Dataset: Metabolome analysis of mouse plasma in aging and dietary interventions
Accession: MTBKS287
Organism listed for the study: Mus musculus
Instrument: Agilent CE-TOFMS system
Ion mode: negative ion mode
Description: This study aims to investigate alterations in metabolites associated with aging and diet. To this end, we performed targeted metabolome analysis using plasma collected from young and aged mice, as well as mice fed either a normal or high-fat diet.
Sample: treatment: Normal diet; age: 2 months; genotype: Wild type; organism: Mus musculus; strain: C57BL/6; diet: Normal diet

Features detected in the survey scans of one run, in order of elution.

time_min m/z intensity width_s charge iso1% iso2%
18.12 120.958 2.6e3 7 - - -
18.13 62.028 2.4e3 12 - - -
18.14 58.838 4.4e3 7 - - -
18.16 59.779 1.0e4 5 - - -
18.16 94.992 1.6e3 19 - - -
18.17 152.059 1.8e3 71 - - -
18.18 60.166 6.7e3 9 - - -
18.18 61.208 2.3e3 5 - - -
18.18 61.281 2.1e3 5 - - -
18.18 61.464 1.9e3 8 - - -
18.19 58.976 4.2e3 3 - - -
18.19 194.984 2.0e3 5 - - -
18.19 61.418 1.9e3 6 - - -
18.19 96.969 1.9e3 3 - - -
18.19 61.582 1.7e3 4 - - -
18.20 60.274 5.6e3 7 - - -
18.20 58.945 4.6e3 7 - - -
18.22 120.639 3.3e3 6 - - -
18.23 58.896 4.1e3 5 - - -
18.26 121.496 1.8e3 6 - - -
18.27 119.720 1.1e4 5 - - -
18.27 92.191 4.2e3 8 - - -
18.27 118.927 1.8e3 7 - - -
18.30 92.162 5.0e3 12 - - -
18.30 60.904 2.5e3 5 - - -
18.30 118.047 1.9e3 5 - - -
18.31 58.901 4.0e3 8 - - -
18.31 682.022 2.0e3 26 - - -
18.32 119.981 6.4e3 9 - - -
18.32 60.238 5.8e3 5 - - -
18.32 60.365 5.0e3 9 - - -
18.32 58.633 3.7e3 7 - - -
18.32 60.936 2.5e3 7 - - -
18.32 96.974 1.7e3 11 - - -
18.33 60.994 1.9e4 19 - - -
18.33 60.310 5.2e3 5 - - -
18.33 58.972 4.4e3 6 - - -
18.33 120.933 2.5e3 3 - - -
18.33 61.445 1.8e3 5 - - -
18.35 58.740 4.4e3 5 - - -
18.35 92.218 3.9e3 9 - - -
18.35 60.645 3.6e3 3 - - -
18.35 61.413 1.9e3 5 - - -
18.36 120.485 4.0e3 9 - - -
18.36 294.982 1.6e3 91 - - -
18.38 61.213 2.4e3 7 - - -
18.40 59.979 1.5e4 8 - - -
18.40 118.667 1.7e3 4 - - -
18.41 118.318 2.0e3 5 - - -
18.42 120.173 7.5e3 10 - - -
18.43 58.776 4.3e3 9 - - -
18.43 96.969 1.8e3 5 - - -
18.45 120.657 3.4e3 5 - - -
18.45 92.520 1.7e3 9 - - -
18.47 92.403 2.4e3 6 - - -
18.48 61.094 3.1e3 8 - - -
18.48 120.984 2.4e3 4 - - -
18.48 194.988 2.0e3 9 - - -
18.50 59.536 2.0e4 6 - - -
18.50 59.983 1.5e4 4 - - -
18.50 60.518 3.9e3 8 - - -
18.50 194.983 2.0e3 7 - - -
18.50 61.655 1.6e3 5 - - -
18.51 58.696 4.1e3 8 - - -
18.52 120.409 4.5e3 3 - - -
18.52 120.645 3.3e3 7 - - -
18.53 119.479 1.9e4 5 - - -
18.53 119.516 1.7e4 5 - - -
18.53 60.121 8.8e3 4 - - -
18.53 120.990 2.3e3 5 - - -
18.53 118.888 1.7e3 6 - - -
18.53 144.996 1.6e3 6 - - -
18.55 121.471 1.9e3 10 - - -
18.55 61.573 1.7e3 9 - - -
18.56 120.173 7.9e3 5 - - -
18.57 60.148 7.2e3 7 - - -
18.58 59.979 1.5e4 5 - - -
18.58 58.941 4.5e3 7 - - -
18.58 60.528 3.7e3 4 - - -
18.58 106.021 1.9e3 23 - - -
18.59 118.217 2.0e3 5 - - -
18.60 59.518 2.0e4 6 - - -
18.60 60.998 1.8e4 5 - - -
18.60 121.176 2.4e3 6 - - -
18.60 61.222 2.3e3 8 - - -
18.60 124.035 1.7e3 21 - - -
18.63 120.243 5.8e3 5 - - -
18.63 121.502 1.8e3 5 - - -
18.63 94.991 1.7e3 22 - - -
18.65 122.037 2.6e3 5 - - -
18.65 144.991 2.0e3 9 - - -
18.66 60.994 1.8e4 9 - - -
18.66 92.268 3.4e3 6 - - -
18.67 92.147 9.4e3 19 - - -
18.67 92.191 4.3e3 13 - - -
18.67 121.368 2.2e3 6 - - -
18.67 118.818 1.8e3 7 - - -
18.68 58.892 3.9e3 5 - - -
18.68 118.508 1.9e3 3 - - -
18.69 121.496 1.8e3 7 - - -
18.70 60.166 6.6e3 5 - - -
18.70 120.613 3.7e3 7 - - -
18.70 118.933 1.8e3 6 - - -
18.70 118.970 1.6e3 3 - - -
18.71 59.608 1.5e4 7 - - -
18.71 121.407 1.9e3 5 - - -
18.72 119.988 6.5e3 6 - - -
18.72 61.345 2.1e3 7 - - -
18.72 96.973 1.8e3 31 - - -
18.72 77.024 1.7e3 12 - - -
18.75 59.983 1.5e4 23 - - -
18.75 59.832 9.4e3 7 - - -
18.75 152.059 1.6e3 27 - - -
18.77 58.802 4.2e3 12 - - -
18.77 58.660 3.8e3 6 - - -
18.77 120.645 3.4e3 7 - - -
18.77 61.244 2.3e3 5 - - -
18.78 60.926 2.6e3 3 - - -
18.80 120.173 8.0e3 7 - - -
18.80 120.357 5.0e3 8 - - -
18.81 60.121 8.9e3 8 - - -
18.81 121.393 2.0e3 5 - - -
18.81 118.565 1.8e3 5 - - -
18.81 118.755 1.7e3 4 - - -
18.84 120.753 3.1e3 5 - - -
18.84 118.104 2.0e3 5 - - -
18.84 121.509 1.8e3 7 - - -
18.85 120.869 2.8e3 6 - - -
18.85 60.963 2.5e3 5 - - -
18.86 123.993 1.9e3 19 - - -
18.87 92.162 8.5e3 13 - - -
18.88 124.035 2.0e3 9 - - -
18.88 682.022 1.8e3 38 - - -
18.89 60.532 3.9e3 9 - - -
18.90 94.018 3.7e3 9 - - -
18.90 121.567 1.8e3 5 - - -
18.91 58.901 3.9e3 8 - - -
18.91 61.090 3.2e3 8 - - -
18.91 94.992 1.6e3 32 - - -
18.92 120.945 2.6e3 3 - - -
18.92 77.026 2.0e3 6 - - -
18.95 106.025 1.9e3 9 - - -
18.96 60.283 5.4e3 4 - - -
18.96 96.969 2.0e3 9 - - -
18.97 92.381 2.4e3 8 - - -
18.98 60.650 3.3e3 3 - - -
19.00 60.311 5.3e3 7 - - -
19.00 118.907 1.6e3 5 - - -
19.01 60.998 1.9e4 23 - - -
19.01 92.398 2.3e3 7 - - -
19.02 119.478 1.9e4 7 - - -
19.02 92.229 3.6e3 4 - - -
19.02 118.148 2.2e3 6 - - -
19.02 118.546 1.9e3 13 - - -
19.04 59.770 1.1e4 7 - - -
19.04 120.210 7.0e3 5 - - -
19.04 118.939 1.8e3 5 - - -
19.05 119.778 9.2e3 7 - - -
19.05 60.945 2.5e3 9 - - -
19.05 58.515 2.5e3 5 - - -
19.05 194.984 2.0e3 23 - - -
19.07 59.983 1.4e4 6 - - -
19.07 58.731 4.3e3 5 - - -
19.07 124.035 1.9e3 7 - - -
19.08 92.565 1.5e3 5 - - -
19.09 58.572 3.2e3 7 - - -
19.10 60.532 3.8e3 6 - - -
19.10 61.633 1.7e3 5 - - -
19.12 60.184 6.7e3 40 - - -
19.12 61.090 2.9e3 4 - - -
19.12 122.037 2.5e3 7 - - -
19.12 118.927 1.9e3 4 - - -
19.14 60.378 4.9e3 6 - - -
19.14 91.037 3.5e3 4 - - -
19.14 62.028 2.3e3 7 - - -
19.14 77.022 2.2e3 5 - - -
19.14 118.003 1.8e3 4 - - -
19.14 121.547 1.8e3 7 - - -
19.15 117.971 1.5e3 7 - - -
19.16 60.994 1.9e4 5 - - -
19.16 58.673 3.9e3 4 - - -
19.17 92.133 9.3e3 6 - - -
19.17 120.734 3.2e3 6 - - -
19.17 61.400 1.9e3 5 - - -
19.18 92.162 4.9e3 8 - - -
19.19 119.949 6.9e3 10 - - -
19.19 60.650 3.4e3 5 - - -
19.20 119.885 8.1e3 4 - - -
19.21 118.198 2.3e3 7 - - -
19.21 118.318 2.1e3 7 - - -
19.21 96.974 1.9e3 318 - - -
19.21 123.988 1.9e3 7 - - -
19.22 60.491 4.2e3 8 - - -
19.22 60.867 2.7e3 4 - - -
19.26 59.979 1.4e4 5 - - -
19.27 106.021 2.0e3 47 - - -
19.27 121.432 1.9e3 7 - - -
19.28 118.110 2.0e3 7 - - -
19.28 118.508 1.9e3 8 - - -
19.28 118.571 1.9e3 5 - - -
19.30 59.743 1.2e4 6 - - -
19.30 123.989 2.2e3 5 - - -
19.31 60.401 4.5e3 5 - - -
19.33 118.299 2.1e3 5 - - -
19.35 118.616 1.7e3 7 - - -
19.36 119.924 7.3e3 9 - - -
19.37 60.117 9.0e3 7 - - -
19.37 61.358 2.2e3 5 - - -
19.38 58.687 4.1e3 8 - - -
19.38 124.040 1.6e3 7 3 40 -
19.39 59.760 1.2e4 5 - - -
19.39 59.932 7.9e3 6 - - -
19.39 120.651 3.2e3 4 - - -
19.39 61.126 2.5e3 5 - - -
19.40 60.148 7.4e3 6 - - -
19.40 92.224 3.7e3 4 - - -
19.40 118.173 2.0e3 5 - - -
19.41 119.503 1.9e4 7 - - -
19.41 137.047 2.0e3 226 - - -
19.43 60.586 3.6e3 7 - - -
19.43 60.822 2.8e3 7 - - -
19.44 60.613 3.5e3 12 - - -
19.46 118.166 1.9e3 6 - - -
19.46 61.527 1.8e3 11 - - -
19.47 60.998 1.7e4 4 - - -
19.47 94.015 4.2e3 48 - - -
19.47 58.660 4.1e3 3 - - -
19.47 61.158 2.5e3 7 - - -
19.47 121.290 2.1e3 5 - - -
19.48 60.121 9.0e3 18 - - -
19.48 121.394 1.9e3 6 - - -
19.49 77.996 3.6e3 23 - - -
19.49 123.990 1.9e3 18 - - -
19.50 59.983 1.5e4 13 - - -
19.50 59.716 1.2e4 6 - - -
19.50 92.458 2.1e3 5 - - -
19.50 121.534 1.8e3 3 - - -
19.50 144.996 1.8e3 21 - - -
19.51 60.093 1.0e4 78 - - -
19.51 120.173 7.6e3 8 - - -
19.54 58.718 4.0e3 5 - - -
19.56 59.792 1.0e4 9 - - -
19.56 61.094 3.1e3 6 - - -
19.56 118.369 2.1e3 7 - - -
19.56 118.047 1.8e3 6 - - -
19.56 117.953 1.6e3 7 - - -
19.57 121.503 1.8e3 3 - - -
19.58 194.984 2.0e3 27 - - -
19.58 61.637 1.6e3 5 - - -
19.58 236.074 1.5e3 17 - - -
19.59 92.191 4.2e3 19 - - -
19.60 119.516 1.8e4 11 - - -
19.60 61.090 3.1e3 22 - - -
19.60 118.287 1.9e3 5 - - -
19.60 118.755 1.7e3 6 - - -
19.61 58.972 4.4e3 9 - - -
19.61 60.464 4.3e3 12 - - -
19.61 58.780 4.2e3 6 - - -
19.61 118.016 2.0e3 4 - - -
19.61 91.034 1.6e3 4 - - -
19.63 58.627 3.8e3 6 - - -
19.64 60.994 1.8e4 16 - - -
19.64 118.318 2.1e3 6 - - -
19.65 61.477 1.8e3 5 - - -
19.66 60.555 3.8e3 3 - - -
19.68 58.865 4.1e3 5 - - -
19.68 121.253 2.1e3 6 - - -
19.69 92.162 5.0e3 4 - - -
19.69 120.473 4.1e3 5 - - -
19.69 60.745 3.0e3 7 - - -
19.70 118.224 1.9e3 6 - - -
19.70 152.059 1.7e3 52 - - -
19.71 61.382 1.9e3 3 - - -
19.73 61.345 2.1e3 11 - - -
19.74 91.037 2.4e3 7 - - -
19.74 92.425 2.3e3 5 - - -
19.74 118.148 2.1e3 9 - - -
19.74 121.611 1.6e3 7 - - -
19.75 682.024 1.8e3 72 - - -
19.75 121.432 1.8e3 9 - - -
19.78 121.535 1.9e3 6 - - -
19.78 92.526 1.7e3 7 - - -
19.79 118.186 2.0e3 5 - - -
19.80 60.202 6.7e3 7 - - -
19.80 123.993 1.9e3 14 - - -
19.80 61.418 1.8e3 5 - - -
19.81 92.191 4.3e3 5 - - -
19.81 92.347 2.7e3 6 - - -
19.83 60.257 5.6e3 8 - - -
19.83 118.464 2.0e3 7 - - -
19.83 61.655 1.7e3 6 - - -
19.83 144.996 1.7e3 8 - - -
19.84 118.009 1.7e3 5 - - -
19.85 124.035 1.8e3 26 - - -
19.86 60.406 4.5e3 7 - - -
19.87 60.532 3.8e3 4 - - -
19.87 61.145 2.5e3 4 - - -
19.88 60.700 3.2e3 6 - - -
19.88 134.044 2.8e3 324 - - -
19.89 58.838 4.2e3 7 - - -
19.90 59.983 1.5e4 21 - - -
19.90 119.975 6.7e3 11 - - -
19.90 120.677 3.1e3 5 - - -
19.90 118.907 1.7e3 7 - - -
19.93 59.797 1.0e4 6 - - -
19.93 59.887 8.2e3 7 - - -
19.93 58.642 3.9e3 4 - - -
19.93 118.844 1.6e3 6 - - -
19.94 120.281 5.5e3 5 - - -
19.94 58.616 3.8e3 11 - - -
19.95 60.166 6.7e3 21 - - -
19.96 58.972 4.3e3 5 - - -
19.96 118.084 2.0e3 7 - - -
19.96 94.991 1.6e3 45 - - -
19.97 119.516 1.8e4 13 - - -
19.97 92.133 9.6e3 25 - - -
19.97 94.015 4.2e3 45 - - -
19.97 118.274 2.0e3 5 - - -
19.98 61.185 2.4e3 5 - - -
19.98 61.308 2.2e3 7 - - -
20.00 121.304 2.3e3 5 - - -
20.00 121.387 1.9e3 5 - - -
20.00 77.022 1.6e3 11 - - -
20.02 60.184 6.8e3 19 - - -
20.02 194.984 1.9e3 5 - - -
20.03 60.963 2.5e3 7 - - -
20.03 121.278 2.2e3 5 - - -
20.04 120.383 4.7e3 6 - - -
20.04 60.496 4.0e3 8 - - -
20.05 58.767 4.0e3 4 - - -
20.08 120.173 7.7e3 39 - - -
20.09 120.600 3.5e3 5 - - -
20.09 92.526 1.9e3 7 - - -
20.09 123.990 1.8e3 13 - - -
20.10 92.133 9.5e3 5 - - -
20.12 120.242 6.0e3 8 - - -
20.12 61.418 1.8e3 7 - - -
20.13 58.700 4.3e3 4 - - -
20.13 60.817 2.8e3 5 - - -
20.13 118.097 2.2e3 10 - - -
20.13 121.368 2.0e3 7 - - -
20.13 58.483 1.8e3 5 - - -
20.13 121.791 1.6e3 10 - - -
20.14 59.671 1.4e4 9 - - -
20.14 58.878 4.1e3 7 - - -
20.15 137.048 1.8e3 8 - - -
20.15 106.025 1.7e3 16 - - -
20.15 118.850 1.6e3 5 - - -
20.17 194.989 2.1e3 5 - - -
20.18 58.802 4.3e3 11 - - -
20.18 120.913 2.7e3 8 - - -
20.19 119.975 6.6e3 6 - - -
20.19 60.243 5.9e3 3 - - -
20.19 118.590 1.9e3 7 - - -
20.20 60.283 5.2e3 3 - - -
20.20 60.496 4.2e3 4 - - -
20.20 118.964 1.7e3 6 - - -
20.24 152.059 1.8e3 436 - - -
20.25 92.133 9.0e3 6 - - -
20.25 60.117 8.8e3 5 - - -
20.26 59.541 1.9e4 4 - - -
20.26 60.093 1.0e4 47 - - -
20.26 121.214 2.3e3 6 - - -
20.26 137.043 1.8e3 7 - - -
20.27 58.722 4.1e3 6 - - -
20.28 60.998 1.9e4 21 - - -
20.28 94.018 3.6e3 4 - - -
20.29 118.927 1.8e3 6 - - -
20.30 194.989 1.8e3 5 - - -
20.32 61.245 2.3e3 7 - - -
20.33 59.950 7.7e3 7 - - -
20.33 58.967 4.3e3 4 - - -
20.33 121.227 2.3e3 9 - - -
20.33 77.023 1.6e3 11 - - -
20.34 58.625 3.7e3 6 - - -
20.35 75.980 2.2e3 106 - - -
20.36 137.047 2.1e3 7 - - -
20.37 121.304 2.0e3 6 - - -
20.38 92.291 3.1e3 5 - - -
20.38 120.741 2.9e3 4 - - -
20.38 118.016 1.8e3 5 - - -
20.38 118.616 1.7e3 5 - - -
20.39 119.516 1.8e4 5 - - -
20.39 121.445 1.8e3 6 - - -
20.41 59.716 1.2e4 7 - - -
20.41 59.846 9.1e3 6 - - -
20.41 60.310 5.1e3 4 - - -
20.42 120.173 7.5e3 5 - - -
20.42 120.242 6.2e3 16 - - -
20.42 60.383 4.7e3 6 - - -
20.42 61.090 3.1e3 7 - - -
20.42 123.993 1.9e3 7 - - -
20.43 58.896 4.2e3 10 - - -
20.43 118.110 2.0e3 5 - - -
20.46 120.728 2.9e3 6 - - -
20.46 118.312 1.9e3 6 - - -
20.47 106.021 1.9e3 25 - - -
20.47 682.024 1.8e3 27 - - -
20.47 124.035 1.8e3 7 - - -
20.47 121.702 1.5e3 5 - - -
